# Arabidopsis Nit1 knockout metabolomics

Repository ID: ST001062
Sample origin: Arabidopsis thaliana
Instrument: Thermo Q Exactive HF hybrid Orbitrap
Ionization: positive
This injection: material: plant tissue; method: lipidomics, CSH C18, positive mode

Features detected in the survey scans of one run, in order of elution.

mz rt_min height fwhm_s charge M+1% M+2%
374.064 0.47 4.7e6 3 1 20 -
355.064 0.47 3.8e6 2 - - -
247.184 0.47 2.8e6 2 - - -
381.166 0.47 2.7e6 2 1 20 -
258.134 0.47 1.7e6 2 - - -
200.018 0.47 1.3e6 2 - - -
182.027 0.47 8.7e5 2 - - -
279.063 0.47 8.2e5 2 - - -
144.048 0.47 8.0e5 2 - - -
286.165 0.47 7.3e5 2 - - -
265.141 0.47 5.9e5 2 - - -
212.092 0.48 2.0e6 2 - - -
236.113 0.48 1.7e6 2 - - -
214.102 0.48 9.9e5 11 - - -
205.097 0.48 9.8e5 6 - - -
147.092 0.48 7.2e5 2 - - -
235.148 0.48 6.0e5 2 - - -
214.144 0.48 5.4e5 4 - - -
237.109 0.48 5.4e6 2 - - -
242.175 0.48 3.7e6 2 1 18 -
212.165 0.48 3.5e6 2 - - -
128.053 0.48 3.2e6 2 - - -
230.175 0.48 2.7e6 2 - - -
239.128 0.48 1.8e6 2 - - -
179.107 0.48 1.7e6 2 - - -
251.186 0.48 1.4e6 2 - - -
230.007 0.48 1.1e6 2 - - -
193.051 0.48 9.5e5 2 - - -
284.186 0.48 8.8e5 2 - - -
447.177 0.48 8.8e5 2 - - -
217.107 0.48 8.2e5 2 - - -
420.223 0.48 5.4e5 3 - - -
152.071 0.48 5.2e5 3 - - -
214.033 0.48 5.0e5 4 - - -
209.201 0.49 3.6e6 2 1 14 -
200.165 0.49 1.9e6 2 - - -
261.254 0.49 1.2e6 2 - - -
423.203 0.49 1.1e6 2 - - -
144.982 0.49 6.1e5 10 - - -
168.102 0.50 1.1e6 2 - - -
407.208 0.50 6.7e5 2 - - -
282.147 0.50 3.2e6 1 1 14 -
266.173 0.50 2.1e6 3 1 15 -
207.159 0.50 1.6e6 2 - - -
236.132 0.50 1.1e6 2 - - -
181.122 0.50 9.8e5 4 1 16 -
183.078 0.50 6.7e5 2 - - -
208.170 0.50 5.4e5 1 - - -
163.133 0.51 2.7e6 4 - - -
251.125 0.51 1.3e6 2 - - -
214.100 0.51 8.2e5 8 - - -
154.123 0.51 6.1e5 1 - - -
227.128 0.52 1.2e6 2 1 10 -
214.106 0.52 5.2e5 5 - - -
230.212 0.53 4.1e6 2 1 12 -
243.207 0.53 9.5e5 2 - - -
214.180 0.53 8.7e5 3 1 18 -
278.160 0.53 7.9e5 2 - - -
275.270 0.53 5.5e5 2 - - -
130.159 0.53 3.3e6 9 - - -
158.097 0.53 1.5e6 2 - - -
307.188 0.53 1.3e6 1 - - -
156.084 0.53 9.5e5 1 - - -
258.039 0.53 7.7e5 1 - - -
257.129 0.53 5.3e5 2 - - -
225.196 0.54 3.4e6 2 1 16 -
665.406 0.54 9.2e5 3 1 51 6
270.254 0.54 7.7e5 2 - - -
242.065 0.54 6.2e5 2 - - -
256.170 0.55 7.9e5 2 - - -
266.152 0.56 4.1e6 3 1 12 5
292.264 0.56 2.1e6 2 - - -
211.170 0.56 1.6e6 3 1 12 -
193.159 0.56 1.6e6 3 1 13 -
175.148 0.56 8.2e5 3 1 18 -
272.234 0.56 5.1e5 3 - - -
173.165 0.57 2.0e6 2 - - -
187.127 0.57 1.2e6 2 - - -
321.203 0.58 3.2e6 2 1 16 -
272.054 0.58 2.7e6 2 - - -
170.100 0.58 2.5e6 2 1 10 -
292.176 0.58 1.9e6 2 - - -
278.136 0.58 8.6e5 2 - - -
335.219 0.58 8.4e5 2 - - -
340.249 0.58 7.5e5 3 - - -
131.129 0.58 5.1e6 3 - - -
256.080 0.58 4.0e6 2 1 8 9
467.189 0.58 1.7e6 1 - - -
244.191 0.58 8.3e5 2 - - -
291.196 0.59 1.1e6 4 1 13 -
237.070 0.59 7.1e5 2 - - -
181.123 0.60 1.3e6 2 1 9 -
272.223 0.60 1.2e6 2 - - -
254.212 0.60 6.2e5 1 - - -
192.139 0.61 7.1e5 2 1 15 -
343.296 0.63 6.6e5 2 - - -
248.114 0.64 8.2e5 2 - - -
340.249 0.65 3.7e6 2 1 21 -
368.280 0.65 2.2e6 2 1 26 -
329.006 0.65 9.6e5 2 - - -
327.008 0.65 9.1e5 2 - - -
345.204 0.65 7.9e5 2 - - -
160.076 0.65 6.2e5 3 1 9 -
158.154 0.65 5.6e5 2 - - -
361.178 0.65 5.2e5 2 - - -
225.196 0.65 3.7e6 2 1 14 -
1048.826 0.65 3.0e6 2 - - -
275.201 0.65 2.6e6 2 - - -
257.190 0.65 1.2e6 2 1 19 -
1052.830 0.67 9.0e5 2 2 74 -
1052.580 0.67 5.8e5 3 2 122 -
271.170 0.69 1.6e6 2 1 18 -
271.144 0.69 1.1e6 2 - - -
437.194 0.69 9.4e5 2 1 21 -
453.168 0.69 9.1e5 2 1 30 -
502.317 0.69 6.6e5 1 - - -
172.170 0.69 8.3e5 2 - - -
256.227 0.71 1.4e6 4 1 16 -
209.154 0.71 9.1e5 2 - - -
163.133 0.72 1.4e6 7 - - -
363.262 0.73 1.2e6 2 - - -
428.385 0.73 1.2e6 2 1 23 -
343.227 0.73 8.2e5 3 1 27 -
214.252 0.75 2.4e6 2 - - -
372.275 0.75 8.3e5 1 - - -
277.180 0.75 6.0e5 1 - - -
272.259 0.75 5.7e5 2 - - -
319.144 0.75 5.6e5 1 - - -
518.325 0.75 5.4e6 1 - - -
599.410 0.75 5.1e6 1 1 43 -
181.122 0.75 1.0e6 2 - - -
191.180 0.75 1.0e6 1 - - -
357.148 0.75 5.4e5 2 1 27 -
301.217 0.75 5.1e5 1 - - -
360.311 0.76 1.2e6 1 - - -
376.306 0.76 1.2e6 1 - - -
350.255 0.76 8.8e5 5 1 24 18
149.024 0.78 2.7e6 7 - - -
149.024 0.81 2.8e6 6 - - -
163.133 0.85 1.4e6 21 - - -
599.410 0.88 7.2e5 5 1 40 12
279.102 0.89 7.4e5 3 1 19 -
141.001 0.90 2.8e6 8 - - -
518.325 0.90 1.0e6 7 1 25 -
131.129 0.96 1.2e6 7 - - -
327.232 0.96 7.6e5 4 1 26 -
466.213 0.97 5.7e5 3 1 34 -
304.300 0.98 6.1e5 3 1 19 -
316.228 0.98 5.2e5 3 1 24 -
293.211 0.99 6.3e5 4 1 13 19
294.207 0.99 6.2e5 3 1 20 -
308.256 1.01 3.7e6 4 1 18 1
268.264 1.01 2.6e6 4 1 18 -
267.186 1.02 1.8e6 9 1 11 -
422.375 1.04 9.2e5 4 1 28 -
267.173 1.05 7.4e5 3 1 15 -
367.246 1.05 6.0e5 3 1 20 -
520.340 1.06 1.8e6 3 1 31 6
131.129 1.07 9.9e5 6 - - -
383.259 1.08 9.4e5 4 1 29 -
478.293 1.09 5.3e5 3 1 22 -
271.227 1.09 5.1e5 6 1 16 -
130.159 1.10 3.1e6 2 - - -
599.410 1.10 1.8e6 8 1 43 -
335.126 1.11 1.9e6 2 1 23 -
279.232 1.11 7.4e5 5 1 19 -
351.100 1.11 5.0e5 2 - - -
358.202 1.12 4.4e6 3 1 23 3
318.301 1.12 1.0e6 3 1 19 -
268.194 1.15 2.1e6 3 - - -
520.341 1.15 2.1e6 3 1 28 5
184.100 1.15 8.4e5 3 1 13 -
797.446 1.15 5.3e5 3 1 44 16
295.227 1.16 4.5e6 3 1 19 2
340.285 1.16 4.0e6 3 1 21 2
317.209 1.16 2.0e6 3 1 25 -
312.254 1.16 1.3e6 3 1 18 -
466.293 1.16 9.1e5 3 1 25 -
131.129 1.16 7.1e5 3 - - -
237.185 1.16 6.9e5 3 1 18 -
347.220 1.16 7.8e5 3 1 20 -
397.293 1.19 7.9e5 6 1 25 -
444.309 1.19 6.1e5 3 1 23 -
409.274 1.20 2.4e6 4 1 34 5
317.115 1.20 1.3e6 3 1 15 -
366.264 1.20 7.6e5 4 1 24 -
357.301 1.20 5.7e5 6 1 21 -
141.001 1.21 2.9e6 13 1 7 -
579.294 1.21 1.1e6 2 1 45 -
163.133 1.22 1.5e6 8 - - -
264.254 1.23 3.1e6 3 1 15 -
308.280 1.23 2.2e6 3 1 18 -
674.440 1.23 1.9e6 3 1 36 9
291.253 1.23 1.4e6 2 1 19 -
292.285 1.23 1.3e6 3 1 21 -
269.209 1.23 6.8e5 3 1 21 -
440.359 1.23 5.8e5 2 1 22 -
484.385 1.23 5.0e5 2 1 24 -
418.353 1.26 4.7e6 3 1 25 3
488.275 1.26 3.4e6 3 1 21 3
390.322 1.26 2.7e6 4 1 23 2
355.285 1.26 2.4e6 4 1 24 -
373.295 1.26 1.9e6 4 1 25 -
510.257 1.26 1.3e6 3 1 29 -
411.251 1.26 6.1e5 3 1 31 -
131.129 1.27 6.6e5 8 1 4 -
247.167 1.27 5.2e5 170 - - -
471.380 1.28 7.4e5 3 1 29 -
372.348 1.30 5.0e5 3 1 22 -
1045.328 1.32 2.8e6 4 2 73 -
1045.077 1.32 2.4e6 4 2 119 -
502.317 1.32 1.3e6 3 1 31 -
530.348 1.32 1.1e6 3 1 34 6
485.290 1.32 7.0e5 3 1 40 -
1044.827 1.34 9.4e5 5 - - -
260.238 1.34 6.3e5 2 1 21 -
1048.832 1.34 6.9e5 3 1 19 -
496.340 1.38 3.1e6 3 1 28 5
141.001 1.38 2.7e6 7 - - -
409.274 1.41 1.2e6 4 1 30 5
395.277 1.42 3.0e6 3 1 24 4
390.322 1.42 1.3e6 3 1 26 -
418.353 1.42 1.1e6 3 1 29 -
454.293 1.42 7.1e5 3 1 26 -
373.295 1.42 6.4e5 3 1 18 -
355.285 1.42 5.7e5 3 1 22 -
291.232 1.43 6.3e5 3 1 20 -
149.024 1.46 3.7e6 9 - - -
332.332 1.46 1.5e6 3 1 24 -
615.246 1.47 5.0e5 3 1 56 26
367.264 1.49 2.5e6 3 1 28 -
349.253 1.49 6.2e5 3 - - -
278.248 1.49 5.6e5 3 1 21 -
149.024 1.49 3.7e6 2 - - -
300.290 1.49 7.2e5 3 1 19 -
228.233 1.52 1.7e6 3 1 14 -
425.215 1.52 7.6e5 3 1 28 -
375.322 1.52 5.9e5 2 1 30 -
403.233 1.53 1.2e6 3 1 19 -
448.291 1.53 8.6e5 2 1 27 -
305.248 1.53 9.5e5 7 - - -
141.001 1.55 2.5e6 8 1 9 -
293.248 1.55 1.1e6 3 1 22 -
163.133 1.56 1.5e6 35 - - -
634.453 1.56 6.3e5 4 1 32 -
510.356 1.57 3.1e6 3 1 26 5
676.456 1.57 1.8e6 3 1 38 -
590.427 1.57 7.3e5 3 1 39 6
583.415 1.58 1.9e6 5 1 44 10
546.401 1.58 9.3e5 3 1 34 -
502.374 1.58 8.3e5 3 1 30 -
375.251 1.59 1.7e6 3 1 27 -
242.285 1.59 1.2e6 3 1 20 -
370.296 1.59 8.7e5 3 1 23 -
458.348 1.59 7.5e5 3 1 26 -
414.322 1.59 7.3e5 3 1 24 -
299.258 1.60 8.8e5 4 1 20 -
784.477 1.61 5.4e5 3 1 49 16
702.472 1.63 2.5e6 4 1 46 10
375.322 1.63 8.2e5 3 1 20 -
130.159 1.64 4.2e6 33 - - -
141.001 1.65 2.9e6 10 - - -
422.312 1.65 9.2e5 7 1 26 -
256.300 1.66 6.8e5 3 1 18 -
393.279 1.67 3.7e6 3 1 30 5
560.432 1.67 2.1e6 3 1 38 7
375.268 1.67 2.0e6 3 1 31 4
497.363 1.67 1.6e6 3 1 37 7
427.267 1.67 1.5e6 7 1 22 5
532.400 1.67 2.7e6 3 1 36 6
437.342 1.67 6.2e5 3 1 29 -
537.356 1.67 6.1e5 3 1 31 -
341.284 1.67 5.4e5 3 1 23 -
370.296 1.68 3.7e6 3 1 21 3
353.269 1.68 2.0e6 3 1 21 -
391.225 1.68 7.9e5 3 1 29 -
398.327 1.68 7.3e5 3 1 20 -
692.451 1.69 9.8e5 3 1 33 13
682.407 1.70 5.7e5 3 1 39 -
660.425 1.71 2.1e6 3 1 42 11
149.024 1.71 4.4e6 15 - - -
127.586 1.71 8.4e5 3 - - -
590.297 1.71 8.1e5 3 1 24 31
600.326 1.71 5.8e5 3 1 31 -
127.589 1.71 5.8e5 3 - - -
548.312 1.71 5.2e5 2 - - -
530.349 1.74 7.7e5 3 1 44 -
485.291 1.74 5.4e5 3 1 44 -
174.128 1.75 4.0e6 2 1 12 -
718.467 1.78 1.1e6 4 1 33 10
214.100 1.79 9.4e5 3 - - -
427.267 1.81 9.3e5 3 1 19 -
422.312 1.81 6.1e5 3 1 25 -
676.420 1.84 6.9e5 3 1 34 -
401.285 1.84 6.9e5 3 1 30 -
141.001 1.86 2.9e6 4 1 7 -
812.509 1.87 7.0e5 3 1 45 15
336.326 1.88 7.0e5 3 1 26 -
523.246 1.89 1.9e6 3 1 29 8
529.328 1.89 1.5e6 3 - - -
337.201 1.89 1.4e6 2 1 20 -
572.396 1.89 1.2e6 3 1 58 17
666.435 1.89 9.6e5 3 1 37 -
553.328 1.89 5.7e5 3 1 39 -
275.259 1.89 5.0e5 3 - - -
435.290 1.90 7.0e5 5 1 25 -
280.264 1.91 6.5e5 3 1 15 -
770.462 1.95 8.9e5 3 1 41 10
644.489 1.95 5.4e5 3 1 50 15
479.353 1.96 3.6e6 3 1 32 5
539.374 1.96 2.3e6 3 1 39 9
419.331 1.96 1.3e6 3 1 36 5
595.340 1.96 1.1e6 3 1 33 8
461.342 1.96 5.3e5 3 1 37 -
141.001 1.96 3.0e6 5 1 7 -
325.274 1.96 6.6e5 4 1 26 -
798.493 1.97 4.9e6 3 1 47 12
352.321 1.99 8.0e5 4 1 27 -
285.222 2.00 1.3e6 4 1 20 -
786.493 2.01 7.7e5 3 1 40 14
439.358 2.03 2.9e6 3 1 34 7
502.426 2.03 1.1e6 3 1 38 7
617.421 2.03 1.0e6 15 1 48 -
421.347 2.03 5.0e5 3 1 27 -
377.267 2.03 1.1e6 2 1 20 -
455.352 2.03 6.1e5 3 1 30 -
259.206 2.05 2.6e6 3 1 21 -
437.342 2.06 6.9e5 3 1 33 -
797.446 2.06 5.4e5 3 1 43 17
704.487 2.07 4.4e6 3 1 37 9
502.317 2.07 7.2e5 3 1 34 -
530.348 2.08 1.6e6 3 1 33 6
507.272 2.08 1.2e6 3 1 31 -
485.290 2.08 7.5e5 3 1 33 -
560.432 2.11 1.7e6 3 1 40 8
419.331 2.11 1.1e6 3 1 33 -
497.363 2.11 7.3e5 3 1 35 -
255.232 2.11 7.2e5 2 1 23 -
287.201 2.11 6.3e5 3 1 20 -
339.305 2.11 5.4e5 2 1 31 -
623.408 2.12 4.0e6 3 1 47 11
524.372 2.12 9.8e5 3 1 33 -
357.316 2.12 6.2e5 3 1 30 -
646.485 2.12 6.0e5 3 1 47 8
360.363 2.15 5.0e5 3 1 31 -
662.440 2.16 5.0e6 3 1 40 10
372.311 2.16 2.3e6 3 1 22 -
684.422 2.16 1.3e6 3 1 38 11
355.285 2.16 1.1e6 3 1 25 -
706.405 2.16 7.6e5 3 1 37 -
600.418 2.18 4.6e6 4 - - -
565.405 2.18 3.1e6 3 1 44 9
181.122 2.18 1.4e6 4 1 13 -
507.272 2.20 1.1e6 2 1 31 -
485.290 2.20 8.4e5 3 1 31 -
317.179 2.21 5.4e5 3 1 19 -
141.001 2.22 3.4e6 28 1 6 -
720.482 2.23 1.5e6 4 1 39 10
464.359 2.23 7.2e5 3 1 23 -
650.440 2.24 5.4e5 6 1 40 -
623.408 2.27 3.7e6 3 1 44 9
646.485 2.27 5.9e5 4 1 47 -
565.405 2.28 4.7e6 3 1 45 10
181.122 2.28 2.2e6 4 1 12 -
801.477 2.28 9.0e5 3 1 51 12
260.238 2.28 8.5e5 3 1 19 -
438.380 2.28 5.9e5 3 1 33 -
256.264 2.30 3.0e6 3 1 23 -
427.303 2.30 7.6e5 3 1 26 -
394.353 2.30 6.5e5 3 1 27 -
350.327 2.31 5.6e5 3 1 16 -
678.435 2.31 1.4e6 3 1 46 12
387.280 2.31 7.1e5 3 1 33 -
507.272 2.32 5.9e5 3 1 39 -
131.163 2.32 5.0e5 19 - - -
814.524 2.33 1.2e6 3 1 50 14
420.332 2.33 1.0e6 3 1 24 -
555.369 2.34 1.1e6 3 1 39 -
702.472 2.34 6.0e5 7 1 41 -
312.363 2.37 2.3e6 3 1 20 -
181.123 2.39 3.0e6 3 1 11 -
424.264 2.39 1.6e6 3 1 31 4
599.411 2.40 1.7e6 4 - - -
617.421 2.40 1.1e6 4 1 46 -
360.348 2.40 1.1e6 3 1 22 -
283.206 2.40 6.2e5 3 2 49 -
681.367 2.40 5.9e5 3 1 57 39
315.290 2.40 5.6e5 2 1 20 -
923.617 2.40 5.4e5 2 2 110 -
794.459 2.41 5.5e5 3 1 46 -
772.477 2.41 1.6e6 3 1 57 12
163.133 2.41 1.5e6 13 - - -
497.363 2.42 4.4e6 3 1 34 8
801.476 2.42 1.4e6 2 1 47 15
822.491 2.42 9.6e5 2 1 50 -
542.421 2.43 9.1e5 3 1 35 -
131.163 2.43 5.6e5 11 - - -
415.300 2.45 1.8e6 3 1 37 5
284.332 2.46 2.2e6 3 1 22 -
313.274 2.46 9.0e5 2 1 19 -
